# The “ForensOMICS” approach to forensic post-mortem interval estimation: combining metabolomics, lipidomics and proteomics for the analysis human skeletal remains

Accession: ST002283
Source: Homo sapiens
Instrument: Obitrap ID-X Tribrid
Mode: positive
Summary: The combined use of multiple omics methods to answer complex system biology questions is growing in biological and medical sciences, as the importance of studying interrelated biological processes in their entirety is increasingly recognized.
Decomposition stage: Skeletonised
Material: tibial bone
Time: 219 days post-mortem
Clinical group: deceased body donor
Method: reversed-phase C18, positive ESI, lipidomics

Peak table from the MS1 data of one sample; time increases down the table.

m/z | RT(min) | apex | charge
547.511 | 3.15 | 7.1e5 | -
629.469 | 3.15 | 6.2e5 | 2
880.112 | 3.15 | 6.0e5 | -
843.581 | 3.15 | 5.9e5 | -
510.436 | 3.15 | 5.8e5 | -
364.342 | 3.15 | 5.4e5 | 1
388.255 | 3.15 | 5.2e5 | -
607.458 | 3.15 | 5.0e5 | 1
822.071 | 3.15 | 5.0e5 | -
568.734 | 3.15 | 4.9e5 | -
425.389 | 3.15 | 4.4e5 | 1
630.474 | 3.15 | 4.1e5 | -
505.473 | 3.15 | 4.0e5 | -
583.410 | 3.15 | 4.0e5 | -
658.473 | 3.15 | 3.9e5 | -
580.429 | 3.15 | 3.9e5 | -
519.374 | 3.15 | 3.6e5 | -
791.592 | 3.15 | 3.4e5 | -
534.507 | 3.15 | 3.4e5 | -
395.357 | 3.15 | 3.3e5 | -
510.399 | 3.15 | 3.2e5 | -
524.452 | 3.15 | 3.2e5 | -
654.516 | 3.15 | 3.2e5 | -
835.619 | 3.15 | 3.1e5 | -
945.650 | 3.15 | 2.9e5 | 2
746.525 | 3.15 | 2.8e5 | -
793.063 | 3.15 | 2.8e5 | -
566.513 | 3.15 | 2.8e5 | -
464.373 | 3.15 | 2.7e5 | -
392.374 | 3.15 | 2.7e5 | -
757.034 | 3.15 | 2.6e5 | -
393.348 | 3.15 | 2.5e5 | -
640.535 | 3.15 | 2.5e5 | -
909.621 | 3.15 | 2.5e5 | -
377.389 | 3.15 | 2.5e5 | -
407.337 | 3.15 | 2.5e5 | -
557.503 | 3.15 | 2.1e5 | -
563.514 | 3.15 | 2.1e5 | -
503.457 | 3.15 | 2.0e5 | -
616.489 | 3.15 | 2.0e5 | -
866.598 | 3.15 | 2.0e5 | -
404.389 | 3.15 | 1.9e5 | -
473.345 | 3.15 | 1.9e5 | -
463.343 | 3.15 | 1.9e5 | -
978.663 | 3.15 | 1.9e5 | -
582.493 | 3.15 | 1.8e5 | -
859.102 | 3.15 | 1.8e5 | -
490.389 | 3.15 | 1.7e5 | -
772.613 | 3.20 | 3.9e5 | -
607.958 | 3.20 | 3.9e5 | -
800.559 | 3.20 | 3.3e5 | -
1037.773 | 3.20 | 3.2e5 | -
822.572 | 3.20 | 2.9e5 | -
487.361 | 3.20 | 2.8e5 | -
460.379 | 3.20 | 2.5e5 | -
1140.816 | 3.20 | 2.5e5 | -
690.995 | 3.20 | 2.4e5 | -
619.437 | 3.20 | 2.2e5 | -
777.576 | 3.20 | 2.1e5 | -
1010.657 | 3.20 | 2.0e5 | -
595.447 | 3.20 | 1.7e5 | -
966.693 | 3.20 | 1.7e5 | -
466.410 | 3.21 | 6.9e5 | 1
985.575 | 3.21 | 6.5e5 | -
585.442 | 3.21 | 5.0e5 | 1
452.519 | 3.21 | 4.1e5 | 1
583.744 | 3.21 | 2.2e5 | -
664.508 | 3.21 | 1.8e5 | -
602.473 | 3.21 | 1.7e5 | -
663.505 | 3.25 | 5.5e5 | -
1009.654 | 3.25 | 4.9e5 | -
986.579 | 3.25 | 4.5e5 | 1
1003.082 | 3.25 | 4.1e5 | 1
680.531 | 3.25 | 3.6e5 | 1
573.434 | 3.25 | 2.1e5 | -
511.461 | 3.25 | 2.0e5 | -
510.033 | 3.25 | 2.0e5 | -
478.389 | 3.25 | 1.7e5 | -
708.562 | 3.26 | 7.7e5 | 1
577.529 | 3.26 | 4.2e5 | -
612.504 | 3.27 | 5.6e5 | 1
1011.592 | 3.28 | 3.1e5 | 1
1003.584 | 3.28 | 2.7e5 | -
411.326 | 3.29 | 6.9e5 | 1
432.347 | 3.29 | 5.2e5 | 1
1034.667 | 3.29 | 2.7e5 | 1
1038.776 | 3.30 | 5.7e5 | -
673.489 | 3.30 | 5.4e5 | 1
989.609 | 3.30 | 4.6e5 | 1
502.344 | 3.30 | 3.8e5 | -
476.425 | 3.30 | 2.7e5 | -
531.386 | 3.30 | 2.2e5 | -
563.430 | 3.30 | 2.0e5 | -
838.566 | 3.30 | 1.7e5 | -
778.045 | 3.32 | 8.0e5 | -
592.753 | 3.32 | 7.6e5 | -
490.425 | 3.32 | 4.6e5 | -
1142.678 | 3.32 | 3.6e5 | 1
524.708 | 3.32 | 3.3e5 | -
542.422 | 3.32 | 3.0e5 | -
422.348 | 3.32 | 2.8e5 | -
541.415 | 3.32 | 2.8e5 | 2
583.744 | 3.32 | 2.7e5 | -
443.336 | 3.32 | 2.6e5 | -
528.907 | 3.32 | 2.6e5 | -
519.710 | 3.32 | 2.5e5 | -
492.363 | 3.32 | 2.4e5 | -
569.069 | 3.32 | 2.3e5 | -
448.839 | 3.32 | 2.1e5 | -
400.378 | 3.32 | 1.9e5 | -
695.510 | 3.32 | 1.9e5 | -
478.426 | 3.32 | 1.8e5 | -
383.343 | 3.32 | 1.8e5 | -
399.326 | 3.32 | 1.8e5 | -
417.421 | 3.32 | 1.8e5 | -
538.467 | 3.32 | 1.7e5 | -
433.357 | 3.33 | 2.2e5 | -
666.130 | 3.33 | 2.0e5 | -
462.358 | 3.33 | 1.8e5 | -
580.530 | 3.35 | 2.1e5 | -
822.070 | 3.37 | 6.7e5 | -
607.431 | 3.37 | 5.9e5 | -
495.467 | 3.37 | 5.6e5 | 1
568.477 | 3.37 | 5.2e5 | -
705.011 | 3.37 | 4.7e5 | -
519.042 | 3.37 | 4.7e5 | -
466.373 | 3.37 | 4.6e5 | -
553.724 | 3.37 | 4.6e5 | -
699.502 | 3.37 | 4.3e5 | 1
549.062 | 3.37 | 4.2e5 | -
636.445 | 3.37 | 4.1e5 | -
491.876 | 3.37 | 4.0e5 | -
597.750 | 3.37 | 3.8e5 | -
391.405 | 3.37 | 3.8e5 | -
448.337 | 3.37 | 3.4e5 | -
496.876 | 3.37 | 3.3e5 | -
480.389 | 3.37 | 3.3e5 | -
665.796 | 3.37 | 3.3e5 | -
593.088 | 3.37 | 3.2e5 | -
539.383 | 3.37 | 3.1e5 | -
598.451 | 3.37 | 3.0e5 | 1
735.021 | 3.37 | 3.0e5 | -
518.889 | 3.37 | 2.9e5 | -
509.483 | 3.37 | 2.8e5 | -
497.424 | 3.37 | 2.8e5 | -
453.398 | 3.37 | 2.6e5 | -
554.392 | 3.37 | 2.6e5 | -
416.388 | 3.37 | 2.5e5 | -
815.076 | 3.37 | 2.4e5 | -
673.528 | 3.37 | 2.4e5 | -
520.332 | 3.37 | 2.4e5 | -
470.852 | 3.37 | 2.2e5 | -
379.362 | 3.37 | 2.2e5 | -
642.444 | 3.37 | 2.1e5 | -
441.330 | 3.37 | 2.1e5 | -
453.361 | 3.37 | 2.0e5 | -
596.508 | 3.37 | 1.9e5 | -
982.077 | 3.37 | 1.7e5 | 2
402.394 | 3.37 | 1.7e5 | -
555.428 | 3.37 | 1.7e5 | -
963.594 | 3.40 | 6.7e5 | 1
568.400 | 3.40 | 4.7e5 | -
1034.687 | 3.40 | 3.5e5 | -
528.498 | 3.40 | 2.5e5 | -
637.114 | 3.40 | 2.2e5 | -
750.610 | 3.40 | 2.1e5 | -
598.418 | 3.40 | 2.1e5 | -
1006.659 | 3.40 | 2.0e5 | 1
641.777 | 3.40 | 1.9e5 | -
683.500 | 3.40 | 1.7e5 | -
1008.653 | 3.41 | 3.5e5 | -
986.580 | 3.41 | 1.7e5 | -
583.409 | 3.43 | 3.1e5 | -
592.460 | 3.43 | 2.2e5 | -
704.542 | 3.43 | 1.8e5 | -
687.504 | 3.43 | 1.7e5 | -
682.547 | 3.44 | 6.5e5 | 1
466.410 | 3.44 | 6.5e5 | -
524.452 | 3.44 | 4.0e5 | 1
474.863 | 3.44 | 1.7e5 | -
901.542 | 3.45 | 1.7e5 | 2
461.363 | 3.50 | 3.0e5 | 2
692.539 | 3.50 | 5.8e5 | 1
411.326 | 3.50 | 4.7e5 | -
713.517 | 3.50 | 2.7e5 | 1
536.404 | 3.50 | 1.8e5 | -
730.244 | 3.54 | 7.2e5 | 1
550.234 | 3.54 | 1.8e5 | -
445.120 | 3.55 | 2.3e5 | 1
466.410 | 3.56 | 7.6e5 | 1
880.112 | 3.56 | 6.4e5 | -
778.546 | 3.56 | 5.8e5 | -
577.743 | 3.56 | 5.7e5 | -
480.426 | 3.56 | 4.9e5 | 1
482.368 | 3.56 | 4.9e5 | -
858.600 | 3.56 | 4.7e5 | -
554.462 | 3.56 | 4.7e5 | -
436.363 | 3.56 | 4.3e5 | -
539.383 | 3.56 | 3.5e5 | -
924.139 | 3.56 | 3.4e5 | -
436.399 | 3.56 | 3.3e5 | -
629.501 | 3.56 | 3.3e5 | -
636.445 | 3.56 | 3.1e5 | -
977.609 | 3.56 | 3.0e5 | 1
490.425 | 3.56 | 2.8e5 | -
423.387 | 3.56 | 2.8e5 | -
660.515 | 3.56 | 2.8e5 | -
612.426 | 3.56 | 2.6e5 | -
887.608 | 3.56 | 2.4e5 | -
805.571 | 3.56 | 2.3e5 | -
568.441 | 3.56 | 2.3e5 | -
1097.794 | 3.56 | 2.2e5 | -
532.471 | 3.56 | 2.2e5 | -
409.372 | 3.56 | 2.2e5 | -
486.430 | 3.56 | 2.0e5 | -
739.534 | 3.56 | 2.0e5 | -
812.675 | 3.56 | 1.9e5 | -
908.648 | 3.56 | 1.9e5 | -
695.509 | 3.56 | 1.9e5 | -
642.111 | 3.56 | 1.9e5 | -
1022.666 | 3.56 | 1.9e5 | -
508.456 | 3.56 | 1.9e5 | -
686.505 | 3.56 | 1.8e5 | -
761.580 | 3.56 | 1.7e5 | -
618.475 | 3.56 | 1.7e5 | -
494.441 | 3.56 | 1.7e5 | -
469.862 | 3.56 | 1.7e5 | -
1053.768 | 3.56 | 1.6e5 | -
627.101 | 3.58 | 2.0e5 | 3
590.444 | 3.59 | 7.7e5 | 1
665.796 | 3.59 | 2.6e5 | -
666.465 | 3.59 | 1.9e5 | -
598.487 | 3.61 | 3.9e5 | -
1009.742 | 3.61 | 1.8e5 | -
924.639 | 3.61 | 1.7e5 | -
597.483 | 3.62 | 5.7e5 | -
711.581 | 3.62 | 2.8e5 | 1
454.425 | 3.62 | 2.2e5 | -
475.498 | 3.62 | 1.8e5 | -
866.598 | 3.63 | 2.0e5 | -
682.547 | 3.65 | 3.1e5 | 1
580.529 | 3.65 | 1.8e5 | -
536.403 | 3.65 | 1.6e5 | -
665.520 | 3.66 | 3.1e5 | 1
710.577 | 3.67 | 7.7e5 | -
621.769 | 3.67 | 4.4e5 | -
519.376 | 3.67 | 3.6e5 | -
573.534 | 3.68 | 1.7e5 | 1
395.363 | 3.72 | 3.5e5 | -
420.405 | 3.72 | 2.3e5 | -
375.347 | 3.73 | 3.3e5 | 1
436.342 | 3.74 | 7.3e5 | 1
391.284 | 3.74 | 5.5e5 | 1
561.534 | 3.74 | 3.4e5 | -
955.568 | 3.74 | 2.4e5 | 1
779.047 | 3.74 | 1.7e5 | -
413.266 | 3.74 | 1.7e5 | -
1013.627 | 3.75 | 7.1e5 | -
444.383 | 3.75 | 3.4e5 | -
1036.701 | 3.75 | 2.9e5 | 1
1008.739 | 3.75 | 2.9e5 | -
620.524 | 3.75 | 2.0e5 | -
610.486 | 3.76 | 2.4e5 | -
992.648 | 3.77 | 3.9e5 | 1
777.573 | 3.77 | 3.9e5 | -
707.490 | 3.77 | 3.8e5 | -
999.591 | 3.77 | 3.3e5 | -
649.448 | 3.77 | 3.1e5 | -
1025.611 | 3.77 | 2.5e5 | -
795.542 | 3.77 | 2.1e5 | -
535.446 | 3.78 | 2.5e5 | -
606.475 | 3.80 | 8.1e5 | 1
991.644 | 3.80 | 6.0e5 | -
429.318 | 3.80 | 5.9e5 | 1
473.344 | 3.80 | 5.5e5 | 1
517.371 | 3.80 | 4.4e5 | -
472.378 | 3.80 | 4.2e5 | 1
385.293 | 3.80 | 3.3e5 | -
977.609 | 3.80 | 3.2e5 | 1
509.417 | 3.80 | 2.8e5 | -
393.210 | 3.80 | 2.7e5 | -
642.477 | 3.80 | 2.6e5 | -
545.365 | 3.80 | 2.4e5 | -
501.377 | 3.80 | 2.4e5 | -
647.431 | 3.80 | 2.2e5 | 1
701.515 | 3.80 | 2.2e5 | -
796.544 | 3.80 | 2.0e5 | -
1000.594 | 3.80 | 1.8e5 | -
451.318 | 3.80 | 1.8e5 | -
529.421 | 3.80 | 1.7e5 | -
633.453 | 3.80 | 1.7e5 | -
413.324 | 3.80 | 1.7e5 | -
545.402 | 3.80 | 1.6e5 | -
399.308 | 3.81 | 7.1e5 | -
440.326 | 3.81 | 6.4e5 | 1
418.345 | 3.81 | 5.8e5 | 1
512.371 | 3.81 | 5.7e5 | -
393.298 | 3.81 | 3.9e5 | -
696.562 | 3.81 | 3.7e5 | 1
620.437 | 3.81 | 3.5e5 | 1
679.535 | 3.81 | 3.4e5 | 1
1056.728 | 3.81 | 3.4e5 | 1
533.503 | 3.81 | 2.8e5 | -
461.363 | 3.81 | 2.4e5 | -
457.349 | 3.81 | 1.9e5 | -
617.472 | 3.81 | 1.9e5 | -
597.448 | 3.81 | 1.8e5 | -
1003.628 | 3.82 | 2.5e5 | 1
463.402 | 3.82 | 2.5e5 | -
1078.711 | 3.82 | 2.3e5 | 1
663.463 | 3.84 | 3.6e5 | -
501.339 | 3.84 | 2.7e5 | -
457.313 | 3.84 | 2.6e5 | -
1184.841 | 3.84 | 1.9e5 | -
531.349 | 3.84 | 1.7e5 | -
487.324 | 3.84 | 1.7e5 | -
575.412 | 3.85 | 6.8e5 | 1
619.438 | 3.85 | 6.0e5 | -
733.547 | 3.85 | 4.8e5 | -
561.396 | 3.85 | 4.1e5 | -
605.422 | 3.85 | 3.4e5 | -
724.592 | 3.85 | 3.2e5 | -
488.361 | 3.85 | 3.1e5 | -
622.480 | 3.85 | 2.6e5 | -
609.486 | 3.85 | 2.1e5 | -
722.578 | 3.85 | 2.1e5 | -
693.475 | 3.85 | 2.0e5 | -
455.370 | 3.85 | 1.8e5 | -
614.444 | 3.86 | 5.4e5 | -
664.463 | 3.86 | 3.6e5 | -
534.387 | 3.86 | 3.3e5 | -
751.516 | 3.86 | 3.2e5 | 1
450.415 | 3.86 | 3.0e5 | -
433.389 | 3.86 | 3.0e5 | -
1125.825 | 3.86 | 2.7e5 | 1
708.490 | 3.86 | 2.6e5 | -
737.502 | 3.86 | 2.5e5 | -
589.391 | 3.86 | 2.1e5 | -
478.389 | 3.86 | 1.9e5 | -
966.692 | 3.86 | 1.8e5 | -
564.497 | 3.86 | 1.7e5 | -
505.425 | 3.86 | 1.7e5 | -
704.542 | 3.86 | 1.6e5 | -
687.502 | 3.88 | 8.2e5 | -
629.420 | 3.88 | 2.6e5 | -
1140.817 | 3.88 | 2.3e5 | -
1084.702 | 3.88 | 2.1e5 | 1
486.394 | 3.88 | 1.9e5 | -
367.336 | 3.88 | 1.8e5 | -
1061.627 | 3.89 | 8.0e5 | 1
607.434 | 3.89 | 4.6e5 | -
1040.647 | 3.89 | 4.5e5 | 1
750.609 | 3.89 | 3.8e5 | -
637.518 | 3.89 | 3.3e5 | 1
532.352 | 3.89 | 2.9e5 | -
738.606 | 3.89 | 2.7e5 | -
652.496 | 3.89 | 2.7e5 | 1
463.378 | 3.89 | 2.3e5 | -
566.457 | 3.89 | 2.1e5 | -
599.409 | 3.89 | 2.0e5 | -
478.446 | 3.89 | 2.0e5 | -
459.394 | 3.89 | 2.0e5 | -
1087.644 | 3.89 | 1.9e5 | -
910.123 | 3.89 | 1.7e5 | -
924.640 | 3.89 | 1.7e5 | -
737.597 | 3.92 | 6.1e5 | -
708.562 | 3.92 | 5.6e5 | 1
1028.646 | 3.92 | 4.0e5 | -
691.536 | 3.92 | 4.0e5 | -
408.280 | 3.92 | 3.1e5 | -
1006.665 | 3.92 | 2.8e5 | -
453.337 | 3.92 | 2.5e5 | -
1051.721 | 3.92 | 2.1e5 | -
608.441 | 3.92 | 2.1e5 | -
508.435 | 3.92 | 2.1e5 | -
385.358 | 3.92 | 1.9e5 | -
410.276 | 3.92 | 1.7e5 | -
490.425 | 3.96 | 6.3e5 | 1
636.486 | 3.96 | 5.4e5 | -
518.375 | 3.96 | 5.1e5 | -
1027.643 | 3.96 | 4.6e5 | -
519.379 | 3.96 | 4.2e5 | 1
1005.661 | 3.96 | 3.6e5 | -
1050.716 | 3.96 | 3.2e5 | -
880.613 | 3.96 | 2.4e5 | -
473.318 | 3.96 | 2.4e5 | 1
902.627 | 3.96 | 2.1e5 | -
692.539 | 3.96 | 1.7e5 | -
1029.581 | 3.96 | 1.7e5 | -
1039.623 | 3.97 | 8.1e5 | 1
1017.641 | 3.97 | 7.5e5 | -
1063.701 | 3.97 | 6.8e5 | -
572.464 | 3.97 | 2.2e5 | -
1018.644 | 3.99 | 5.5e5 | 1
1064.705 | 3.99 | 3.1e5 | -
624.956 | 3.99 | 1.8e5 | -
640.535 | 4.00 | 7.1e5 | -
368.425 | 4.00 | 6.6e5 | 1
489.313 | 4.00 | 4.9e5 | 1
508.457 | 4.00 | 4.5e5 | -
